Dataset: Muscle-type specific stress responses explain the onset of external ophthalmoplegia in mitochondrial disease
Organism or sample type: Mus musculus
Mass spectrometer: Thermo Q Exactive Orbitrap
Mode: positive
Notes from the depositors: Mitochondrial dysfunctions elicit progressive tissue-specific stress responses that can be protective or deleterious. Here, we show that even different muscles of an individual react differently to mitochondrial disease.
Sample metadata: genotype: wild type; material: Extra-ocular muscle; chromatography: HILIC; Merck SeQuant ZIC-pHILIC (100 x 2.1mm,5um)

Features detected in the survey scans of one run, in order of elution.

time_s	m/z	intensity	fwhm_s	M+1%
633	598.099	9.0e5	10	-
633	284.106	7.9e5	14	-
633	71.073	5.0e5	10	-
633	57.565	4.0e5	12	-
633	59.072	3.1e5	5	-
634	124.999	2.0e6	12	-
634	104.107	1.8e6	10	-
634	64.526	1.2e6	12	-
634	125.984	1.1e6	12	-
634	145.044	8.4e5	16	-
634	126.011	7.8e5	9	-
634	59.073	5.8e5	12	-
634	58.064	5.2e5	10	-
634	383.125	4.4e5	9	-
635	697.100	1.7e6	12	-
635	769.119	9.5e5	10	-
635	633.153	9.1e5	12	-
635	635.094	7.4e5	10	-
635	174.087	6.7e5	12	-
635	187.038	5.3e5	9	-
635	60.081	2.8e5	8	-
636	258.092	2.2e6	12	-
636	253.040	1.4e6	14	-
636	508.139	1.2e6	7	-
636	82.053	9.4e5	29	-
636	562.082	9.1e5	14	-
636	86.096	8.2e5	6	-
636	752.095	8.0e5	10	-
636	454.094	7.7e5	14	-
636	688.586	7.3e5	8	-
636	136.022	5.9e5	47	-
636	64.969	4.7e5	12	-
638	634.593	2.1e6	12	-
638	251.023	1.0e6	13	-
638	252.035	1.0e6	15	-
638	395.073	8.9e5	15	-
638	697.601	5.9e5	12	-
638	312.053	5.3e5	14	-
640	645.101	9.6e5	14	-
640	126.031	8.4e5	12	-
640	770.117	6.2e5	13	-
641	57.045	1.2e6	8	-
641	126.007	5.8e5	16	-
642	590.113	1.8e6	6	-
642	715.126	9.2e5	6	-
643	382.105	1.6e6	7	-
643	433.105	1.6e6	8	-
645	638.189	1.8e6	6	-
646	132.052	2.0e6	6	-
648	520.232	2.0e6	9	-
648	310.087	1.6e6	21	-
648	57.691	7.1e5	6	-
650	115.050	1.1e6	25	-
650	69.045	6.8e5	32	-
651	656.354	2.2e6	8	-
651	781.367	1.0e6	7	-
651	775.313	1.0e6	6	-
653	540.284	1.1e6	5	-
654	57.045	2.1e6	19	-
656	186.106	2.0e6	15	-
657	129.066	1.3e6	19	-
658	131.956	2.0e6	13	-
658	101.071	1.8e6	14	-
658	87.055	1.3e6	16	-
658	326.108	9.9e5	21	-
658	290.087	7.7e5	10	-
661	171.076	1.6e6	13	-
661	273.075	1.3e6	6	-
662	664.115	8.5e5	19	-
663	132.042	7.1e5	15	-
663	56.050	4.0e5	23	-
664	343.164	1.3e6	22	-
665	245.113	6.1e5	12	-
667	384.115	9.0e5	9	-
668	315.142	2.0e6	10	-
668	128.018	1.6e6	5	-
668	116.107	1.1e6	42	-
668	58.065	5.6e5	22	-
668	75.100	5.0e5	14	-
669	100.076	5.1e5	27	-
670	132.119	1.7e6	10	-
670	195.123	6.0e5	40	-
670	81.045	5.1e5	16	-
670	97.991	5.0e5	12	-
671	106.050	1.9e6	5	-
671	358.183	5.9e5	10	-
671	262.050	3.2e5	13	-
672	228.111	1.1e6	12	-
672	144.065	5.5e5	7	-
673	181.108	1.3e6	12	-
673	72.055	1.1e6	6	-
673	198.053	9.0e5	10	-
673	164.082	5.7e5	8	-
673	114.091	2.9e5	16	-
675	119.090	1.6e6	65	-
675	198.087	1.1e6	12	-
675	76.039	4.8e5	6	-
676	150.113	4.3e5	573	-
676	114.061	2.7e5	8	-
677	104.075	5.4e5	6	-
677	399.128	4.3e5	9	-
677	104.042	3.2e5	7	-
677	166.086	2.3e5	88	-
678	69.034	2.2e6	8	-
678	315.158	5.5e5	12	-
678	202.989	2.8e5	14	-
678	115.070	2.1e5	24	-
679	60.045	1.6e6	13	-
679	116.034	1.1e6	16	-
679	128.071	1.0e6	10	-
679	61.040	8.5e5	31	-
679	144.982	5.3e5	29	-
679	82.065	3.1e5	8	-
679	148.074	2.6e5	5	-
679	292.212	1.9e5	13	-
679	335.064	1.8e5	9	-
680	82.053	8.5e5	72	-
680	68.050	4.2e5	8	-
680	364.064	3.7e5	9	-
680	112.050	3.0e5	9	-
680	262.069	2.6e5	7	-
680	187.012	2.2e5	12	-
680	101.060	1.9e5	8	-
682	278.063	2.1e6	9	-
682	345.034	1.9e6	9	-
682	190.047	1.7e6	10	-
682	140.011	1.6e6	12	-
682	276.084	6.9e5	8	-
682	275.053	6.4e5	12	-
682	378.071	5.6e5	12	-
682	194.118	4.2e5	301	-
682	214.047	4.0e5	10	-
682	222.112	3.4e5	20	-
682	336.140	2.6e5	10	-
682	298.035	2.2e5	7	-
682	305.063	1.7e5	8	-
683	276.119	2.2e6	10	14
683	116.011	7.2e5	14	-
683	245.061	7.1e5	10	32
683	515.137	6.5e5	13	-
683	336.069	4.4e5	8	-
683	176.961	3.2e5	14	-
683	360.060	2.3e5	7	-
683	180.102	1.6e5	17	-
683	258.117	1.3e5	14	-
683	254.139	1.2e5	5	-
683	184.979	1.2e5	6	-
684	248.053	1.9e6	9	-
684	205.082	1.6e6	9	-
684	231.097	1.3e6	12	10
684	249.063	7.3e5	15	-
684	448.166	6.0e5	16	-
684	150.076	4.4e5	10	-
684	58.065	4.0e5	12	-
684	102.091	3.8e5	28	-
684	264.040	3.2e5	9	-
684	407.206	2.7e5	28	-
684	446.187	2.6e5	29	-
684	457.168	2.3e5	9	-
684	250.998	2.3e5	12	-
684	218.079	2.2e5	7	-
684	202.107	2.1e5	7	-
684	232.037	2.0e5	13	-
684	212.105	1.5e5	6	-
684	272.171	1.1e5	9	-
685	625.115	7.9e5	12	-
685	195.006	5.5e5	12	-
685	342.070	3.5e5	9	-
685	497.056	2.7e5	9	-
685	212.083	2.6e5	6	-
685	117.066	2.5e5	7	-
685	138.055	2.4e5	8	-
685	400.075	2.3e5	9	-
685	133.049	2.2e5	12	-
685	683.119	1.4e5	6	-
685	279.159	1.3e5	17	-
685	143.107	1.2e5	10	-
685	253.009	1.2e5	10	-
685	218.139	9.4e4	35	-
686	325.043	2.2e6	12	10
686	608.089	2.0e6	12	22
686	284.053	8.0e5	10	-
686	204.087	7.0e5	14	-
686	132.102	5.7e5	68	-
686	302.063	5.3e5	12	-
686	212.091	4.3e5	8	-
686	329.005	4.3e5	94	-
686	476.161	4.2e5	16	-
686	327.008	4.0e5	420	-
686	81.045	3.4e5	95	-
686	97.028	3.4e5	8	-
686	174.016	2.6e5	8	-
686	338.342	1.3e5	68	-
686	56.013	1.2e5	34	-
686	349.073	1.2e5	8	-
686	172.170	1.2e5	20	-
687	98.984	2.1e6	13	-
687	212.043	1.6e6	10	-
687	164.092	3.0e5	21	-
687	214.099	2.6e5	23	-
